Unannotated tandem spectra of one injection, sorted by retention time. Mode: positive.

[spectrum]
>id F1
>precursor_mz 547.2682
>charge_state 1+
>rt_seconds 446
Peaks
183.9973 (28)
185.1231 (3)
262.3058 (1)
381.1133 (2)
399.4512 (6)
403.2135 (3)
417.4145 (2)
433.3230 (5)
469.5149 (2)
486.5591 (7)
487.2881 (27)
488.2478 (2)
493.4078 (2)
501.5500 (2)
511.4490 (7)
517.9409 (3)
528.3293 (87)
529.3648 (100)
530.3379 (37)
535.4958 (2)

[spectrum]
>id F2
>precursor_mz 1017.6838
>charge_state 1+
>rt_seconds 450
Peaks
104.1067 (16)
124.9996 (2)
184.0730 (100)
258.1097 (1)
478.3293 (5)
496.3395 (26)
497.3402 (1)
504.3445 (2)
522.3552 (6)

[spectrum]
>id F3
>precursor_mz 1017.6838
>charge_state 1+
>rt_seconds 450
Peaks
478.2842 (17)
496.2967 (96)
496.9561 (3)
504.2849 (13)
510.3190 (8)
520.3684 (1)
522.3033 (100)
523.0173 (3)
536.3308 (7)
625.3877 (43)
679.3311 (8)
958.5508 (2)

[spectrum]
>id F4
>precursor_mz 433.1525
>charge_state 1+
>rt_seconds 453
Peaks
159.1479 (1)
215.1164 (10)
223.0658 (7)
241.2457 (1)
244.9777 (8)
271.3031 (9)
279.1341 (27)
320.9935 (23)
335.1683 (76)
377.0938 (100)
378.0417 (1)
414.4573 (2)
415.4531 (3)

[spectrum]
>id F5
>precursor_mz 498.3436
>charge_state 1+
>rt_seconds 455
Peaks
104.0889 (8)
105.1018 (4)
184.0527 (33)
185.0590 (12)
186.0311 (5)
478.5209 (5)
479.3215 (100)
480.2979 (71)

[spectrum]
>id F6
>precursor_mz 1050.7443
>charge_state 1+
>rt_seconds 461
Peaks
104.1067 (59)
105.1099 (2)
124.9996 (2)
184.0731 (100)
185.0767 (4)
258.1100 (3)
339.2891 (1)
346.3333 (1)
504.3451 (10)
505.3482 (2)
511.3887 (10)
512.3920 (2)
522.3558 (51)
523.3585 (13)
529.3989 (53)
530.4020 (13)

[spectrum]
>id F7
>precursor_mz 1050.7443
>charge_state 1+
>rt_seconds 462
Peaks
504.3722 (15)
511.4189 (16)
522.3881 (100)
523.3839 (3)
528.7393 (8)
529.4097 (94)
530.0880 (4)
536.4013 (7)
543.4293 (6)
625.4781 (33)
631.7393 (3)
632.5320 (32)
991.7666 (2)
1032.8119 (1)

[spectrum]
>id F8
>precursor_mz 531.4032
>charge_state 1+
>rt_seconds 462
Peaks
104.1066 (44)
105.1099 (12)
106.1101 (1)
124.9994 (2)
184.0730 (100)
185.0766 (38)
186.0774 (23)
258.1097 (1)
347.3375 (1)
348.3398 (2)
454.3197 (1)
512.3908 (3)
513.3940 (9)
531.4047 (14)

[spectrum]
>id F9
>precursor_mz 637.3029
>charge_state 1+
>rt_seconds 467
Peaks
526.3923 (31)
528.5328 (1)
581.1924 (58)
581.9162 (100)

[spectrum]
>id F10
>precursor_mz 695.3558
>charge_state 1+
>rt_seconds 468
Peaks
184.0475 (52)
333.7786 (10)
351.0306 (17)
355.9775 (19)
423.5013 (12)
535.3723 (4)
548.2947 (23)
579.4262 (13)
582.2188 (7)
624.2421 (14)
634.4538 (7)
635.3669 (11)
637.4122 (13)
638.4764 (33)
639.1209 (7)
656.7278 (12)
664.5056 (100)
675.5890 (5)
677.5283 (35)
678.6391 (18)
686.8397 (45)
690.2931 (4)

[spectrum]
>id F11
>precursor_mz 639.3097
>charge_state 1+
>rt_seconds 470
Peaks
147.1167 (1)
337.0232 (3)
338.0265 (3)
339.0274 (3)
393.0860 (5)
394.0891 (8)
395.0904 (6)
470.1215 (2)
471.1227 (2)
525.1812 (3)
526.1830 (15)
527.1852 (33)
582.2449 (26)
583.2475 (100)
639.3107 (16)

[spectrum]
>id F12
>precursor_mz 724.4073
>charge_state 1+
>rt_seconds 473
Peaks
461.1956 (4)
477.3087 (2)
523.4465 (2)
584.4273 (2)
597.8336 (1)
621.2977 (2)
634.4120 (2)
637.2950 (19)
638.2926 (100)
639.0085 (1)
648.2568 (1)
659.2593 (3)
664.4612 (4)
665.4537 (10)
674.4499 (2)
688.3661 (4)
689.5717 (2)
690.8532 (2)
705.3494 (2)
706.5643 (14)
707.7072 (8)
715.5109 (10)

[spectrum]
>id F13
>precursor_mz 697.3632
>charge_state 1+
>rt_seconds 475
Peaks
239.2341 (1)
309.3158 (3)
347.2346 (1)
383.7238 (2)
522.4109 (1)
612.9255 (1)
637.2711 (100)
638.3536 (9)
659.2737 (18)
660.3618 (3)
669.0871 (8)
671.2508 (4)
675.2122 (2)
678.1868 (6)
679.6151 (11)
680.6628 (6)
688.7732 (2)

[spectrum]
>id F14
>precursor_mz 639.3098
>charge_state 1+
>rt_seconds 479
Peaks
337.0214 (3)
338.0259 (2)
339.0277 (2)
359.2154 (4)
393.0845 (5)
394.0888 (8)
395.0907 (7)
470.1214 (2)
471.1195 (3)
525.1780 (2)
526.1824 (15)
527.1852 (31)
581.2351 (1)
582.2445 (21)
583.2473 (100)
639.3112 (15)

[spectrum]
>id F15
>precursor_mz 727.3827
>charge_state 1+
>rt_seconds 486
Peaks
115.0379 (2)
155.0619 (2)
158.0896 (2)
184.1501 (2)
283.1084 (4)
313.1215 (7)
369.1823 (37)
501.1135 (3)
521.0161 (3)
557.2075 (12)
613.2676 (77)
669.3304 (100)
705.1244 (3)
727.3910 (7)

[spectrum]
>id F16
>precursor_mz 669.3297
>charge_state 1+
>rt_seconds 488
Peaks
175.0153 (1)
181.0260 (17)
189.0310 (3)
227.0468 (3)
231.0776 (1)
239.0465 (1)
241.0624 (1)
245.0937 (7)
257.0572 (1)
283.1090 (11)
295.1096 (1)
297.1248 (2)
313.1197 (29)
327.1356 (1)
339.1718 (3)
353.1876 (3)
369.1823 (100)
383.1978 (3)
501.1437 (4)
557.2064 (54)
613.2683 (97)
669.3310 (45)

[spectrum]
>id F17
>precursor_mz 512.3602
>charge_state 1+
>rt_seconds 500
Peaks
104.1066 (40)
105.1099 (12)
124.9997 (2)
133.0855 (3)
155.0796 (1)
167.9941 (2)
184.0730 (100)
185.0768 (35)
186.0771 (24)
198.0885 (4)
225.2476 (1)
329.2957 (2)
376.6796 (1)
451.2127 (2)
452.3145 (2)
493.3496 (2)
494.3510 (8)

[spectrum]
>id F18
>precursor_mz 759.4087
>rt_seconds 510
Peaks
164.9201 (6)
184.0730 (24)
185.0762 (2)
221.0849 (3)
241.0621 (5)
245.0937 (9)
281.0504 (5)
282.0504 (3)
283.2628 (9)
284.2670 (6)
301.1569 (2)
301.2137 (2)
341.0171 (3)
342.0211 (2)
371.1987 (5)
401.2081 (100)
415.0326 (2)
416.0372 (2)
639.4593 (5)
645.2872 (2)
677.3998 (5)
701.3570 (52)

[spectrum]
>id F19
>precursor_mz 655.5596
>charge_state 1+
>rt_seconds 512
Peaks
104.9919 (10)
164.9195 (1)
172.9897 (2)
261.0438 (1)
301.1402 (10)
301.2107 (100)
302.2171 (1)
357.1737 (2)
359.1866 (2)
369.1814 (2)
373.1637 (10)
374.1923 (3)
375.1825 (52)
377.1285 (2)
377.1969 (15)
393.1923 (2)
395.2073 (3)
543.1899 (3)
573.4147 (8)
599.2534 (2)
637.4086 (3)

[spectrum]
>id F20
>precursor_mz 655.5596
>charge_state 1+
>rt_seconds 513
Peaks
301.1845 (47)
352.3865 (6)
367.3964 (3)
373.1499 (10)
374.2513 (13)
375.1396 (100)
375.8818 (3)
377.1285 (21)
393.1008 (5)
469.0583 (3)
543.1107 (3)
573.4069 (22)
597.4072 (13)
599.3023 (15)
611.6062 (3)
617.3618 (2)
619.1867 (2)
634.7802 (3)
636.7294 (3)
637.4402 (18)
638.4433 (6)
653.5743 (2)

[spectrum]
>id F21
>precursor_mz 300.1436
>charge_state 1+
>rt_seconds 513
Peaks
111.1163 (4)
159.0607 (2)
167.1761 (1)
173.1778 (6)
198.2470 (3)
200.1387 (1)
205.2015 (5)
225.2637 (4)
228.1884 (2)
240.1044 (26)
242.1011 (2)
254.2325 (6)
256.0797 (1)
257.9431 (4)
259.1009 (3)
264.2691 (6)
272.2708 (7)
282.2362 (58)
283.2597 (100)
283.8816 (7)

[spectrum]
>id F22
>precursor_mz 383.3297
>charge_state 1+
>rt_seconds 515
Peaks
105.0258 (4)
157.0903 (4)
159.2010 (3)
163.1341 (7)
175.2137 (3)
179.1081 (3)
191.1721 (2)
201.1306 (3)
219.2129 (2)
247.3075 (5)
253.1752 (5)
271.2504 (3)
282.2135 (3)
301.1514 (100)
303.2856 (2)
322.1691 (2)
323.1254 (4)
325.1454 (3)
327.2644 (4)
347.3172 (2)
365.2510 (44)
366.2049 (6)

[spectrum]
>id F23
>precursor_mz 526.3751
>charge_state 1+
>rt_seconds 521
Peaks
124.9777 (2)
184.0670 (89)
185.0667 (34)
186.0497 (21)
506.4203 (4)
507.4239 (46)
508.3821 (100)
509.2975 (5)
526.3777 (9)

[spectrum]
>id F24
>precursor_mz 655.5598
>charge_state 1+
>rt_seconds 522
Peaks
109.9791 (7)
184.0730 (65)
200.1163 (6)
206.8269 (8)
227.2708 (7)
301.1403 (33)
301.2108 (91)
330.3222 (8)
373.1649 (25)
374.1892 (13)
375.1832 (100)
377.1266 (9)
377.1965 (11)
396.1928 (7)
412.3484 (7)
434.7419 (6)
535.1466 (7)

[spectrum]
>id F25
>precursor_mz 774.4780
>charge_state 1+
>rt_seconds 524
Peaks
299.2653 (4)
309.2446 (2)
343.2693 (2)
441.3193 (3)
494.2275 (2)
496.4279 (2)
546.3975 (6)
547.4451 (5)
565.5272 (2)
669.3961 (3)
671.1464 (3)
676.5049 (4)
684.6914 (2)
685.9523 (2)
689.2679 (2)
692.4559 (3)
714.1716 (15)
715.4408 (7)
716.3306 (5)
755.5968 (2)
756.6088 (14)
757.6373 (100)

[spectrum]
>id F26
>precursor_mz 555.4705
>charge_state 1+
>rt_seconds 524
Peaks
100.1394 (34)
104.1073 (56)
128.9544 (45)
211.1135 (30)
214.0277 (31)
219.0986 (34)
244.1686 (37)
274.9448 (33)
302.7608 (40)
370.3107 (100)
447.7136 (41)
504.8228 (50)
519.4229 (68)
537.5684 (95)
538.3680 (97)
546.6984 (35)
549.6435 (36)

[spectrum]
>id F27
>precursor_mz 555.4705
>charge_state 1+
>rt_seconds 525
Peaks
264.1910 (9)
339.1354 (13)
370.2751 (11)
377.1984 (10)
378.2382 (5)
403.3014 (6)
449.3131 (5)
466.4827 (5)
473.2343 (9)
481.1797 (6)
495.1624 (20)
497.2572 (27)
511.2856 (10)
513.3292 (5)
516.8226 (5)
519.4791 (8)
520.4303 (5)
525.6083 (5)
536.4555 (5)
537.4696 (100)
538.3488 (81)
547.0195 (20)

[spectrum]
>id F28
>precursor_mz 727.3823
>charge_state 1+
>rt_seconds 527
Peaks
327.1224 (100)
328.2115 (35)
378.2727 (6)
502.8480 (15)
591.1450 (7)
624.2723 (12)
627.4605 (6)
629.3170 (11)
642.3574 (8)
644.7336 (14)
645.5140 (33)
651.3371 (7)
667.3300 (31)
668.5211 (23)
669.4572 (56)
683.3382 (8)
689.3405 (8)
691.4603 (36)
695.3785 (8)
708.9097 (10)
709.6283 (27)
710.5767 (9)

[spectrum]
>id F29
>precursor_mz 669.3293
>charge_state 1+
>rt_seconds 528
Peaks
181.0259 (19)
189.0308 (3)
227.0467 (3)
231.0782 (1)
239.0463 (1)
241.0622 (2)
245.0935 (8)
257.0571 (1)
283.1089 (12)
295.1092 (2)
297.1239 (2)
313.1195 (33)
327.1354 (1)
339.1716 (3)
353.1877 (3)
369.1822 (100)
383.1977 (4)
501.1441 (5)
557.2058 (57)
613.2679 (92)
669.3305 (40)

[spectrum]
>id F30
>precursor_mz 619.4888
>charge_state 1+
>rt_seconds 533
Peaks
337.3016 (3)
339.2214 (100)
339.9126 (4)
341.1064 (1)
601.4867 (2)
619.4839 (76)

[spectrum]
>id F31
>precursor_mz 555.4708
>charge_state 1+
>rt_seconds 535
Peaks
97.1012 (18)
128.9537 (25)
133.0853 (34)
186.0576 (26)
264.2671 (54)
275.1319 (68)
317.1791 (100)
319.1940 (67)
326.7856 (17)
331.1564 (70)
333.0334 (19)
369.8364 (19)
370.3123 (62)
403.2138 (32)
448.4433 (19)
452.3017 (18)
497.1727 (70)
537.4340 (29)
537.5673 (94)
538.3642 (29)

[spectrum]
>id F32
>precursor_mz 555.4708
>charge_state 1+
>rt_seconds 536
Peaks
255.1459 (4)
264.3116 (4)
273.2494 (4)
275.0872 (8)
303.1384 (5)
317.2124 (12)
319.1641 (10)
339.1373 (15)
381.3359 (4)
403.2565 (6)
470.2021 (6)
473.2727 (5)
494.6691 (8)
495.3470 (14)
497.2684 (29)
512.2552 (4)
513.2439 (5)
519.3296 (18)
536.4943 (5)
537.4095 (100)
538.3820 (69)
547.0303 (11)

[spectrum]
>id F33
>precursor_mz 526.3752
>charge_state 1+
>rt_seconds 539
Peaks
184.0813 (23)
185.0490 (7)
186.0399 (2)
506.5339 (2)
507.3940 (100)
508.3236 (33)

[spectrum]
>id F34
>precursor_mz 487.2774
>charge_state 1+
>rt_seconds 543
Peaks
146.9279 (89)
341.2766 (100)
363.3036 (13)
431.2684 (8)
443.2991 (38)
451.4568 (3)
469.4776 (26)

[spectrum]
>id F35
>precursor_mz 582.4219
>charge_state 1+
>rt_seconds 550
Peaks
98.9774 (3)
102.0922 (3)
103.0957 (3)
104.1064 (7)
165.0306 (8)
214.9143 (3)
219.8792 (3)
283.2626 (100)
297.1237 (5)
297.3295 (3)
298.0082 (4)
353.1856 (12)
354.1899 (19)
357.8103 (3)
413.0908 (4)
464.1184 (3)
465.0809 (3)
526.2166 (13)

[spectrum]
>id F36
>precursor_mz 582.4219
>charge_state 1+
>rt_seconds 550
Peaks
255.9470 (1)
283.2564 (21)
283.9488 (2)
295.1138 (1)
298.1328 (1)
353.1383 (3)
354.1723 (8)
398.3757 (1)
415.3973 (2)
465.3167 (1)
470.1497 (1)
506.2266 (1)
514.3783 (2)
524.3689 (100)
525.3726 (7)
526.1655 (29)
527.0952 (5)
546.6802 (2)
552.5368 (8)
564.3508 (19)
565.4100 (79)
574.3003 (1)

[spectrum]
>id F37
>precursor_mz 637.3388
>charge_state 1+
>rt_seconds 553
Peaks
165.0309 (14)
229.0987 (3)
239.0829 (2)
241.0623 (8)
297.1247 (12)
353.1873 (100)
393.0863 (2)
469.1544 (2)
525.2186 (25)
581.2806 (100)
637.3408 (99)

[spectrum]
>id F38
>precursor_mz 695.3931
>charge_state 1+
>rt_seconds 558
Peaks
104.1066 (4)
104.9923 (3)
164.9195 (5)
184.0729 (89)
185.0779 (5)
191.0359 (2)
232.0208 (3)
307.2631 (5)
308.2672 (4)
309.2755 (4)
342.0550 (3)
353.1874 (19)
465.2536 (3)
476.1507 (3)
571.3973 (3)
581.2786 (28)
615.2039 (3)
637.3403 (100)
695.3901 (32)

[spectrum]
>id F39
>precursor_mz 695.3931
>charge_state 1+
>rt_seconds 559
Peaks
184.0437 (5)
307.2946 (2)
575.4211 (1)
577.2242 (1)
595.3998 (1)
613.4759 (3)
628.6856 (2)
634.3130 (1)
635.3094 (10)
637.3874 (100)
659.5694 (1)
676.8621 (2)
677.5590 (5)
678.5690 (6)
686.9286 (2)

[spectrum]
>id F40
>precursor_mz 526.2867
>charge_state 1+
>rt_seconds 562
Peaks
104.1066 (8)
105.1100 (2)
133.0856 (2)
167.9794 (25)
184.0730 (21)
185.0767 (6)
185.9903 (2)
186.0773 (3)
465.2342 (100)
482.3769 (2)
483.2449 (4)
507.3630 (2)
508.3653 (2)
526.2867 (72)

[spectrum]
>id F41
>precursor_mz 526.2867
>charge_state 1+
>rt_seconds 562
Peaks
167.9891 (3)
184.0598 (3)
327.1609 (4)
465.2547 (100)
466.2029 (2)
482.3627 (4)
507.3997 (9)
508.4103 (13)
509.4068 (12)

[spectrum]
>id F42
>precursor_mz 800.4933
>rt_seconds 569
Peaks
184.1264 (18)
465.3148 (15)
528.1436 (15)
638.4553 (14)
664.5128 (15)
715.2808 (53)
717.6451 (28)
718.6348 (57)
725.8389 (15)
739.1777 (27)
740.3488 (89)
741.3361 (28)
742.4401 (38)
744.3103 (17)
756.7991 (21)
763.8159 (14)
764.7776 (28)
774.6111 (32)
781.6039 (35)
782.6075 (100)
783.5825 (36)
791.2178 (28)

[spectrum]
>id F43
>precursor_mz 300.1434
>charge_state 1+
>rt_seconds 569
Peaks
93.1298 (2)
102.0737 (2)
106.1013 (4)
109.1450 (4)
121.1098 (5)
127.0137 (2)
132.0901 (2)
140.9457 (4)
185.1953 (4)
187.1043 (1)
232.2524 (2)
240.0828 (6)
240.8074 (2)
258.1918 (5)
258.9707 (6)
271.1768 (3)
283.3290 (100)

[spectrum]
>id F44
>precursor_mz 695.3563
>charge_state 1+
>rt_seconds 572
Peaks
184.0249 (16)
297.2873 (10)
308.3561 (10)
343.0707 (10)
398.3816 (11)
415.3665 (10)
457.1480 (17)
565.2903 (11)
575.3289 (37)
576.6995 (11)
613.2122 (21)
621.3000 (19)
635.3771 (26)
636.3145 (15)
637.3563 (100)
639.2431 (11)
650.9398 (14)
672.9675 (9)
676.3282 (9)
677.3844 (66)
678.4080 (22)
687.0329 (11)

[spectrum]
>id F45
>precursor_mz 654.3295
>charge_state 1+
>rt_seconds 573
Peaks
99.0258 (3)
164.9201 (7)
184.0728 (2)
284.8690 (3)
309.2786 (5)
310.2821 (6)
311.2840 (3)
329.0958 (9)
330.1001 (7)
352.9983 (2)
373.1896 (2)
374.1921 (3)
386.1610 (2)
409.0635 (11)
410.0659 (8)
485.0914 (2)
486.1001 (3)
541.1570 (16)
542.1597 (44)
597.2180 (13)
598.2224 (100)
637.3043 (25)

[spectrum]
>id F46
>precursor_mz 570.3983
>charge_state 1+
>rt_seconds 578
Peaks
164.9774 (1)
177.1878 (1)
272.3180 (2)
319.1216 (1)
371.2718 (22)
377.3427 (76)
377.9586 (2)
401.4417 (3)
419.4677 (2)
443.4474 (3)
477.4538 (1)
485.1068 (1)
510.2195 (1)
512.4338 (3)
517.3594 (61)
518.3337 (2)
535.3345 (15)
551.7388 (5)
552.6791 (21)
553.4172 (100)
554.1871 (1)
561.5812 (3)

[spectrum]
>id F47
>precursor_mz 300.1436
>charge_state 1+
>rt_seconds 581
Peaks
95.1341 (7)
106.1356 (4)
111.1086 (1)
138.9975 (2)
150.0422 (2)
151.1850 (3)
171.1904 (3)
199.0676 (2)
200.0848 (1)
209.9737 (2)
214.0554 (2)
226.2013 (1)
236.1608 (4)
240.1333 (5)
241.0908 (3)
244.1571 (5)
265.2899 (3)
276.9289 (3)
281.2682 (3)
282.1274 (13)
283.2050 (60)
300.1454 (100)

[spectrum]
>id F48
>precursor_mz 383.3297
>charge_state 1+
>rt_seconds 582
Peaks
107.0578 (8)
109.1133 (4)
157.1192 (17)
173.1131 (5)
177.1196 (7)
213.1811 (8)
215.1948 (4)
229.2701 (5)
239.2943 (7)
241.1927 (4)
243.2275 (5)
247.2648 (19)
253.2893 (10)
255.2473 (6)
257.2500 (7)
285.2561 (4)
301.1053 (5)
323.2254 (14)
325.0250 (7)
355.4085 (6)
365.2852 (100)
366.3776 (13)

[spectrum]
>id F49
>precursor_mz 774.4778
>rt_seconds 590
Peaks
565.5250 (29)
595.7510 (12)
663.5090 (13)
684.4526 (13)
689.4915 (34)
690.3275 (18)
692.1699 (41)
693.3040 (25)
711.8958 (17)
714.3972 (70)
715.3904 (19)
716.3743 (46)
717.4590 (23)
730.1556 (21)
731.1246 (16)
736.4860 (12)
738.1857 (20)
742.5499 (13)
755.8027 (18)
756.4215 (50)
757.6558 (100)
774.4874 (83)

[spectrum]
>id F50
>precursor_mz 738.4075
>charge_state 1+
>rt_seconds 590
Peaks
191.1428 (3)
213.1249 (15)
530.2615 (1)
532.2778 (1)
548.2728 (28)
738.4070 (100)

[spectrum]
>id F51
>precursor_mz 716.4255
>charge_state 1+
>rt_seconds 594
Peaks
151.0569 (4)
165.1343 (3)
191.1210 (12)
207.1130 (57)
285.0997 (9)
398.2084 (2)
410.1413 (100)
503.3594 (8)
508.3456 (7)
510.2478 (3)
546.9083 (4)
548.1414 (54)
604.3667 (17)
631.1465 (3)
634.4850 (3)
642.4343 (3)
657.3698 (4)
658.3931 (4)
659.5129 (6)
660.3642 (38)
698.5610 (8)
699.5416 (16)

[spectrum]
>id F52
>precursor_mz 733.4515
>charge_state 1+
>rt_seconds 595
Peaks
453.2884 (11)
559.1019 (10)
604.2974 (27)
617.4743 (13)
635.6693 (14)
648.1952 (21)
651.4420 (47)
652.4799 (12)
657.4956 (13)
659.3649 (13)
660.3849 (20)
673.3633 (66)
674.7427 (9)
675.4009 (39)
681.3408 (11)
688.7409 (9)
697.4700 (44)
698.5120 (18)
703.0872 (11)
715.1577 (64)
716.4252 (100)
725.0154 (39)

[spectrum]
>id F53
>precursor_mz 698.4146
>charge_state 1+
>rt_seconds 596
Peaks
191.0984 (5)
325.2614 (1)
396.1878 (1)
452.1843 (19)
506.2932 (2)
508.2277 (33)
586.3256 (11)
613.3388 (1)
616.2247 (1)
617.3306 (2)
638.5890 (1)
639.4036 (1)
640.3987 (2)
642.3193 (100)
643.2804 (1)
680.5397 (3)
681.5228 (6)

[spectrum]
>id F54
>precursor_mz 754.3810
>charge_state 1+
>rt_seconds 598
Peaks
548.3488 (18)
564.3359 (36)
611.7490 (17)
626.4460 (18)
651.2893 (27)
652.3193 (20)
669.3589 (58)
671.6638 (25)
672.4254 (35)
673.3241 (57)
692.7328 (18)
694.3625 (73)
695.6145 (58)
696.5674 (100)
709.8450 (19)
710.5229 (18)
718.0008 (30)
718.8940 (17)
732.9310 (26)
735.4095 (38)
736.4442 (92)
737.5744 (62)

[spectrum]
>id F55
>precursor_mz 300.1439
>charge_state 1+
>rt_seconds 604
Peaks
93.0609 (6)
137.0669 (3)
145.1333 (2)
150.0953 (11)
180.1973 (7)
186.0079 (15)
200.1176 (8)
208.2512 (5)
228.9641 (6)
239.9519 (68)
242.0398 (15)
243.2605 (14)
254.0873 (17)
256.2792 (37)
259.1071 (4)
265.1962 (11)
272.3391 (27)
282.3257 (56)
283.3055 (100)

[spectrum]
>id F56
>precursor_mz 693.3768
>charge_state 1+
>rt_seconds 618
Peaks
184.0222 (10)
291.1437 (5)
414.3590 (6)
415.1922 (6)
539.4006 (7)
550.5312 (5)
553.4005 (8)
561.2742 (9)
573.4724 (16)
589.8396 (6)
595.3278 (14)
608.3984 (9)
611.3592 (8)
617.4230 (5)
633.4453 (34)
634.7543 (15)
635.4565 (65)
657.1598 (11)
673.2925 (5)
674.4167 (20)
675.4671 (100)
676.4420 (48)

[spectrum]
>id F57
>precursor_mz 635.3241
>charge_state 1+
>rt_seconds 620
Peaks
215.1812 (1)
219.2185 (4)
241.1681 (11)
271.1880 (6)
335.1860 (2)
355.3067 (6)
417.2215 (1)
467.1122 (3)
523.2133 (26)
574.6054 (1)
575.5386 (1)
577.3711 (2)
579.2813 (100)
616.8436 (2)
617.4892 (4)
618.4675 (15)

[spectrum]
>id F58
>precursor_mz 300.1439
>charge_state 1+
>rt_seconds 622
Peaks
108.0283 (2)
114.0975 (7)
138.9182 (5)
168.1164 (2)
185.0823 (7)
197.1630 (1)
225.2342 (3)
240.1428 (9)
246.1884 (4)
254.1471 (2)
255.0984 (5)
256.2882 (2)
258.2489 (8)
276.9398 (1)
282.1941 (16)
283.2059 (34)
300.1437 (100)

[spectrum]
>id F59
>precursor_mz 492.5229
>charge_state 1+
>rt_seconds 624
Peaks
114.9798 (5)
132.0065 (16)
132.9905 (2)
156.0065 (12)
173.0329 (100)
175.0283 (1)
191.0436 (1)
433.4644 (1)
434.4706 (12)
492.5239 (3)

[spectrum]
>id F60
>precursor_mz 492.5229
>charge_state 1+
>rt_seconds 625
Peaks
114.9321 (9)
131.9577 (11)
155.9580 (11)
173.0149 (100)
173.9891 (2)
175.0049 (1)
433.4846 (6)
434.4640 (38)
474.3351 (5)

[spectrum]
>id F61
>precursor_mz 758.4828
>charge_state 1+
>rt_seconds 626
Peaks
124.9999 (3)
147.0656 (3)
149.0446 (4)
184.0730 (100)
219.1731 (4)
220.1763 (3)
221.0834 (6)
281.0507 (13)
283.2629 (6)
299.0629 (5)
326.9683 (2)
341.0167 (12)
351.7843 (2)
355.0707 (3)
359.0281 (4)
415.0349 (6)
493.1194 (2)
575.4251 (5)
591.7988 (2)
650.7488 (2)
699.9166 (2)
758.4927 (5)

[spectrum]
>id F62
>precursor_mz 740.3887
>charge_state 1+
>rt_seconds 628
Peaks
184.1024 (3)
231.1478 (4)
309.3748 (25)
434.4103 (6)
466.9249 (5)
548.2911 (9)
549.2355 (40)
550.2289 (100)
551.5128 (4)
582.3739 (3)
599.6064 (3)
600.5261 (3)
668.0730 (3)
680.0557 (5)
681.4655 (59)
682.8151 (31)
710.5241 (3)
719.0512 (3)
721.6130 (7)
722.7657 (14)
723.6243 (50)
732.0989 (3)

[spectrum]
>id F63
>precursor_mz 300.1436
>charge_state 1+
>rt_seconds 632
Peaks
71.0703 (3)
181.0254 (5)
240.0554 (26)
243.0230 (22)
245.1328 (7)
282.2917 (50)
283.2986 (100)

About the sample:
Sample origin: Homo sapiens
Instrument: LTQ Velos ETD
Sample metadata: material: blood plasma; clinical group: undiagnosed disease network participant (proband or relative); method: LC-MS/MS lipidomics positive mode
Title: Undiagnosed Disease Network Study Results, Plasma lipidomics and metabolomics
